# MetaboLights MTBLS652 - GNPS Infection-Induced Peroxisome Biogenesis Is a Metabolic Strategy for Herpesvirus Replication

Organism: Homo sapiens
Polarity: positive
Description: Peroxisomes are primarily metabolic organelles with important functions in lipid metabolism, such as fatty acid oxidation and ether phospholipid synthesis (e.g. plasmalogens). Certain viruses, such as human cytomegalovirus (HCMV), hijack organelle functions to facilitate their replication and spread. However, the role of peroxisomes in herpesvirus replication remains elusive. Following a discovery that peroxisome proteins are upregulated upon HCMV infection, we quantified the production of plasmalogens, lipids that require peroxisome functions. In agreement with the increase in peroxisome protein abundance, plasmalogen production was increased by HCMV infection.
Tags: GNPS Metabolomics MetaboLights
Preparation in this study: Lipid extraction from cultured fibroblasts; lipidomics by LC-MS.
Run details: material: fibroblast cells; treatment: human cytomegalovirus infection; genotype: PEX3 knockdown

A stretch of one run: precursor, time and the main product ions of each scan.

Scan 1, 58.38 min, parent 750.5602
mz & height \\
364.4467 & 127 \\
476.3851 & 128 \\
522.5421 & 144 \\
547.3657 & 144 \\
552.7216 & 242 \\
583.8718 & 470 \\
590.3824 & 109 \\
651.2380 & 251 \\
663.5015 & 173 \\
690.2121 & 106 \\
697.4539 & 105 \\
703.6660 & 183 \\
704.2292 & 430 \\
705.2328 & 458 \\
709.3632 & 106 \\
714.2958 & 299 \\
727.7935 & 236 \\
732.3909 & 999 \\

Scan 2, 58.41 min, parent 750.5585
mz & height \\
381.4571 & 230 \\
408.0867 & 253 \\
432.8617 & 175 \\
472.9524 & 231 \\
522.6258 & 239 \\
584.0411 & 463 \\
609.2034 & 181 \\
622.1220 & 220 \\
633.2497 & 270 \\
645.0486 & 173 \\
663.1075 & 181 \\
677.6277 & 280 \\
681.3671 & 198 \\
703.3778 & 201 \\
704.1364 & 722 \\
731.9553 & 299 \\
732.4615 & 999 \\
733.1973 & 168 \\

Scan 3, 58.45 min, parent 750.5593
mz & height \\
522.3428 & 152 \\
540.7006 & 118 \\
562.0109 & 279 \\
577.1667 & 171 \\
583.9117 & 283 \\
637.9570 & 141 \\
645.6346 & 109 \\
663.1804 & 357 \\
686.4969 & 174 \\
687.1306 & 141 \\
704.0798 & 999 \\
705.0928 & 272 \\
714.0264 & 113 \\
714.8676 & 119 \\
728.1254 & 125 \\
732.3355 & 651 \\
733.1110 & 289 \\
734.7798 & 145 \\

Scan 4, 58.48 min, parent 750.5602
mz & height \\
479.1719 & 214 \\
494.4186 & 213 \\
503.7884 & 166 \\
561.9855 & 211 \\
583.9691 & 504 \\
599.1106 & 151 \\
606.9811 & 252 \\
633.2000 & 162 \\
638.5145 & 300 \\
651.2952 & 190 \\
669.6340 & 178 \\
686.4177 & 184 \\
703.9714 & 682 \\
708.0670 & 187 \\
711.8669 & 178 \\
714.3459 & 238 \\
732.4344 & 999 \\
733.2668 & 657 \\

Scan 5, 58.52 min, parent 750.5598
mz & height \\
291.2143 & 357 \\
346.6644 & 282 \\
437.0341 & 169 \\
520.1109 & 155 \\
553.7818 & 132 \\
584.1509 & 924 \\
615.3063 & 292 \\
633.0661 & 315 \\
651.2831 & 121 \\
663.0347 & 120 \\
666.0361 & 155 \\
704.1502 & 999 \\
705.2094 & 169 \\
705.7806 & 199 \\
724.8751 & 155 \\
732.5255 & 579 \\
733.0662 & 868 \\
741.3321 & 332 \\

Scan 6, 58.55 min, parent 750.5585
mz & height \\
249.9462 & 130 \\
358.7585 & 261 \\
390.4702 & 124 \\
431.7890 & 135 \\
448.3581 & 182 \\
522.3658 & 214 \\
547.9584 & 169 \\
570.1121 & 164 \\
583.4926 & 240 \\
584.1863 & 215 \\
606.8660 & 168 \\
651.2109 & 154 \\
663.2944 & 244 \\
684.8317 & 203 \\
686.5367 & 140 \\
703.8535 & 999 \\
732.4010 & 502 \\
733.1398 & 227 \\

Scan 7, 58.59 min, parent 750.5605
mz & height \\
386.9491 & 145 \\
507.1664 & 279 \\
524.2253 & 212 \\
562.9333 & 296 \\
568.2784 & 150 \\
570.2007 & 157 \\
584.1782 & 773 \\
588.0135 & 283 \\
620.5430 & 217 \\
631.2849 & 262 \\
637.7156 & 319 \\
639.5345 & 160 \\
669.7161 & 155 \\
677.2893 & 165 \\
703.9872 & 999 \\
704.6023 & 271 \\
714.9681 & 176 \\
732.3511 & 246 \\

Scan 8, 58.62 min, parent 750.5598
mz & height \\
335.2349 & 387 \\
430.7859 & 280 \\
491.9526 & 305 \\
494.6667 & 117 \\
525.3755 & 134 \\
533.4536 & 139 \\
568.1221 & 127 \\
584.1029 & 267 \\
595.6332 & 215 \\
602.5505 & 247 \\
604.7814 & 149 \\
665.7001 & 196 \\
686.0834 & 333 \\
690.2153 & 211 \\
703.8999 & 999 \\
704.9521 & 212 \\
732.4222 & 620 \\
733.3486 & 365 \\

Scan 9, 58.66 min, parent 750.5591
mz & height \\
357.0415 & 132 \\
390.2941 & 147 \\
435.5327 & 162 \\
523.9037 & 316 \\
562.0553 & 454 \\
584.0140 & 546 \\
651.1379 & 396 \\
652.3740 & 169 \\
663.3760 & 173 \\
670.2828 & 249 \\
703.9413 & 999 \\
705.3022 & 633 \\
707.3683 & 190 \\
713.7964 & 111 \\
714.3840 & 147 \\
732.2667 & 848 \\
732.9251 & 252 \\
733.6132 & 178 \\

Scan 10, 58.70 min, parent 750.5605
mz & height \\
281.8707 & 110 \\
390.1237 & 150 \\
433.2369 & 260 \\
492.5382 & 146 \\
524.0374 & 165 \\
548.3669 & 128 \\
562.1282 & 386 \\
583.9265 & 569 \\
584.4525 & 106 \\
633.3716 & 239 \\
659.0333 & 118 \\
662.9633 & 123 \\
703.9089 & 999 \\
712.5835 & 172 \\
714.7844 & 115 \\
722.8699 & 141 \\
732.1694 & 292 \\
733.0267 & 441 \\

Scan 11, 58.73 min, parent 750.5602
mz & height \\
356.9624 & 125 \\
390.4106 & 183 \\
415.2130 & 112 \\
417.8744 & 218 \\
512.4648 & 188 \\
572.2047 & 140 \\
584.0596 & 198 \\
615.3816 & 126 \\
629.0282 & 149 \\
677.6671 & 231 \\
681.8344 & 234 \\
687.3038 & 188 \\
703.7775 & 999 \\
705.5380 & 179 \\
715.3499 & 411 \\
722.2031 & 137 \\
729.9777 & 292 \\
732.2033 & 298 \\

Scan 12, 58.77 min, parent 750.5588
mz & height \\
306.7773 & 180 \\
359.0681 & 248 \\
382.3647 & 157 \\
435.4517 & 145 \\
436.4709 & 149 \\
493.2072 & 154 \\
584.0438 & 999 \\
629.0638 & 470 \\
663.3665 & 343 \\
664.7893 & 202 \\
691.2150 & 140 \\
703.8719 & 192 \\
705.1442 & 443 \\
727.3837 & 214 \\
728.0468 & 236 \\
731.6915 & 200 \\
732.3788 & 460 \\
733.0754 & 290 \\

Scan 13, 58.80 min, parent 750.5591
mz & height \\
366.1113 & 195 \\
417.6663 & 269 \\
430.7880 & 137 \\
434.3674 & 148 \\
440.3851 & 211 \\
524.1194 & 313 \\
562.0703 & 320 \\
584.1757 & 719 \\
586.1296 & 183 \\
652.8606 & 164 \\
663.0237 & 336 \\
669.0472 & 147 \\
703.9899 & 999 \\
714.0446 & 234 \\
716.3773 & 135 \\
731.3017 & 158 \\
732.3239 & 894 \\
733.2468 & 522 \\

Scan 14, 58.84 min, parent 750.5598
mz & height \\
269.1582 & 154 \\
390.1906 & 141 \\
524.0516 & 264 \\
525.8607 & 171 \\
562.1763 & 364 \\
579.2460 & 427 \\
584.2200 & 999 \\
609.2823 & 232 \\
619.2556 & 332 \\
625.1357 & 135 \\
655.5451 & 147 \\
663.3649 & 551 \\
690.0897 & 184 \\
704.0079 & 685 \\
705.1775 & 221 \\
706.0283 & 264 \\
715.3992 & 325 \\
732.4258 & 347 \\

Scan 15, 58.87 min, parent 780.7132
mz & height \\
481.3634 & 770 \\
493.3476 & 304 \\
507.3396 & 149 \\
509.2874 & 999 \\
521.1461 & 692 \\
535.3147 & 918 \\
541.4277 & 119 \\
549.2792 & 713 \\
563.3585 & 304 \\
568.2792 & 129 \\
627.3755 & 153 \\
682.0590 & 159 \\
733.1267 & 239 \\
733.8940 & 262 \\
761.1364 & 180 \\
761.7556 & 153 \\
762.3084 & 182 \\
763.0552 & 841 \\

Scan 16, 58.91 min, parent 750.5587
mz & height \\
291.3627 & 189 \\
312.9483 & 151 \\
355.2938 & 199 \\
403.2350 & 330 \\
546.1268 & 154 \\
547.8875 & 181 \\
556.9225 & 328 \\
584.1696 & 579 \\
617.1200 & 287 \\
648.0245 & 223 \\
663.1826 & 349 \\
690.9543 & 163 \\
703.9821 & 629 \\
705.0757 & 999 \\
706.3880 & 252 \\
708.8812 & 174 \\
732.2888 & 641 \\
733.4262 & 247 \\

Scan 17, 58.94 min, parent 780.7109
mz & height \\
481.2433 & 403 \\
493.2513 & 159 \\
507.2687 & 264 \\
509.1905 & 999 \\
521.2012 & 676 \\
535.2808 & 961 \\
537.4139 & 82 \\
549.0530 & 478 \\
549.5762 & 130 \\
563.1620 & 252 \\
649.2576 & 110 \\
663.4512 & 108 \\
664.1467 & 173 \\
680.8774 & 193 \\
734.1895 & 220 \\
743.2156 & 76 \\
762.2216 & 406 \\
763.2380 & 397 \\

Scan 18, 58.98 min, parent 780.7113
mz & height \\
481.4185 & 281 \\
507.1748 & 168 \\
508.1656 & 82 \\
509.2819 & 999 \\
521.2673 & 616 \\
535.2586 & 331 \\
537.0575 & 61 \\
549.2199 & 653 \\
562.1654 & 100 \\
563.2104 & 478 \\
651.5261 & 66 \\
654.8543 & 70 \\
657.4696 & 71 \\
663.2956 & 85 \\
721.5515 & 74 \\
733.9946 & 146 \\
762.3158 & 236 \\
763.0494 & 362 \\

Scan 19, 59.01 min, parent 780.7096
mz & height \\
285.1176 & 68 \\
481.2970 & 539 \\
482.5296 & 57 \\
493.1841 & 97 \\
507.3122 & 116 \\
509.2802 & 999 \\
512.8813 & 61 \\
521.2993 & 621 \\
535.3330 & 603 \\
549.3312 & 635 \\
563.5727 & 67 \\
570.1486 & 106 \\
583.4471 & 84 \\
633.1329 & 62 \\
662.9614 & 85 \\
759.8282 & 100 \\
762.8268 & 299 \\
763.5723 & 112 \\

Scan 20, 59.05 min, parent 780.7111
mz & height \\
353.3659 & 95 \\
481.0276 & 190 \\
481.5533 & 273 \\
507.2906 & 322 \\
509.2088 & 999 \\
521.2443 & 410 \\
535.3132 & 838 \\
549.4456 & 845 \\
563.2715 & 389 \\
652.6271 & 93 \\
663.4911 & 120 \\
711.7315 & 109 \\
720.9974 & 117 \\
727.3792 & 130 \\
733.6141 & 191 \\
761.5064 & 156 \\
763.1735 & 671 \\
763.6942 & 111 \\

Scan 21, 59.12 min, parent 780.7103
mz & height \\
335.0367 & 50 \\
481.2076 & 279 \\
507.3282 & 362 \\
509.3443 & 999 \\
521.2155 & 560 \\
523.3335 & 132 \\
535.3197 & 411 \\
536.9472 & 69 \\
549.2527 & 279 \\
563.2648 & 179 \\
625.1931 & 54 \\
678.7439 & 61 \\
681.6547 & 123 \\
707.0292 & 75 \\
733.7724 & 189 \\
738.0358 & 69 \\
762.0203 & 192 \\
763.3151 & 249 \\

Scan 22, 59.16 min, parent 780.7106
mz & height \\
481.2630 & 311 \\
493.4109 & 81 \\
507.3714 & 100 \\
509.2717 & 999 \\
521.1989 & 373 \\
535.2284 & 856 \\
549.3289 & 213 \\
563.3217 & 51 \\
619.7761 & 65 \\
636.4519 & 55 \\
645.0350 & 59 \\
678.6749 & 49 \\
682.3246 & 62 \\
686.7713 & 117 \\
720.1088 & 68 \\
729.2488 & 63 \\
744.3589 & 77 \\
762.9227 & 576 \\

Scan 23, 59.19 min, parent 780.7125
mz & height \\
481.3299 & 169 \\
493.2765 & 117 \\
507.2719 & 220 \\
509.2673 & 999 \\
521.1078 & 155 \\
521.6130 & 95 \\
535.2545 & 365 \\
549.2581 & 514 \\
567.9113 & 80 \\
598.9626 & 96 \\
609.6118 & 101 \\
646.9777 & 105 \\
663.2429 & 75 \\
682.3823 & 60 \\
701.1992 & 76 \\
720.7679 & 65 \\
759.9901 & 106 \\
763.1469 & 182 \\

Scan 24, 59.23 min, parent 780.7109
mz & height \\
481.3878 & 128 \\
482.0307 & 93 \\
493.4322 & 77 \\
507.3319 & 275 \\
509.1997 & 999 \\
521.4078 & 314 \\
535.3562 & 862 \\
537.3972 & 68 \\
542.1739 & 95 \\
549.2853 & 430 \\
563.3854 & 387 \\
662.9553 & 149 \\
681.9547 & 88 \\
717.2251 & 200 \\
733.6212 & 90 \\
737.9520 & 67 \\
762.0153 & 120 \\
763.3963 & 131 \\

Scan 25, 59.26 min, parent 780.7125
mz & height \\
481.1957 & 187 \\
507.2628 & 137 \\
509.2467 & 999 \\
521.0047 & 268 \\
521.5762 & 116 \\
535.3705 & 465 \\
537.2629 & 272 \\
549.3396 & 543 \\
563.3062 & 201 \\
646.6733 & 84 \\
663.1695 & 177 \\
681.1693 & 112 \\
682.0892 & 125 \\
703.1175 & 77 \\
717.6251 & 94 \\
733.7722 & 175 \\
762.3768 & 395 \\
763.1965 & 338 \\

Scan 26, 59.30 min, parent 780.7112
mz & height \\
466.9579 & 110 \\
481.3476 & 226 \\
493.3691 & 144 \\
507.3046 & 180 \\
509.2364 & 999 \\
513.1966 & 60 \\
521.3722 & 436 \\
522.9899 & 116 \\
535.2716 & 461 \\
537.3295 & 90 \\
549.2006 & 496 \\
563.4227 & 132 \\
587.1948 & 74 \\
680.8327 & 131 \\
712.6216 & 113 \\
716.8965 & 83 \\
762.6479 & 130 \\
763.2456 & 129 \\

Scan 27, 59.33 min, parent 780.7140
mz & height \\
495.0379 & 69 \\
507.2478 & 226 \\
509.3461 & 999 \\
521.3846 & 548 \\
535.3299 & 263 \\
536.9826 & 104 \\
537.5494 & 167 \\
549.1020 & 316 \\
563.3436 & 181 \\
576.9574 & 54 \\
615.3889 & 49 \\
664.2795 & 59 \\
681.5025 & 60 \\
688.3154 & 73 \\
727.1928 & 67 \\
733.9741 & 142 \\
734.8911 & 57 \\
763.2512 & 241 \\

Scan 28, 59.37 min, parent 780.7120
mz & height \\
255.2845 & 142 \\
493.4259 & 259 \\
509.0018 & 732 \\
509.5033 & 999 \\
521.3500 & 313 \\
535.3143 & 913 \\
535.8780 & 205 \\
537.3414 & 645 \\
549.4149 & 631 \\
617.7593 & 192 \\
636.1138 & 142 \\
682.0407 & 191 \\
712.2898 & 266 \\
733.5549 & 269 \\
744.3352 & 206 \\
761.7579 & 236 \\
762.6648 & 158 \\
763.3075 & 742 \\

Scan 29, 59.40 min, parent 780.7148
mz & height \\
282.9152 & 141 \\
481.2725 & 374 \\
507.2756 & 389 \\
508.9077 & 440 \\
509.4201 & 999 \\
521.3859 & 532 \\
535.2929 & 990 \\
537.3339 & 318 \\
549.6299 & 183 \\
612.0374 & 146 \\
645.3442 & 170 \\
676.0926 & 286 \\
681.3252 & 195 \\
713.5472 & 146 \\
738.9611 & 141 \\
760.1531 & 159 \\
762.2603 & 170 \\
763.2073 & 821 \\

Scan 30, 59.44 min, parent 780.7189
mz & height \\
493.3297 & 178 \\
507.0862 & 654 \\
509.2481 & 999 \\
521.2510 & 869 \\
535.3395 & 553 \\
537.2875 & 461 \\
549.3737 & 459 \\
564.0273 & 84 \\
584.0887 & 170 \\
611.5639 & 192 \\
681.4911 & 157 \\
682.0374 & 175 \\
712.7858 & 98 \\
734.2053 & 115 \\
744.1155 & 92 \\
762.7783 & 117 \\
763.3618 & 348 \\
777.7058 & 176 \\
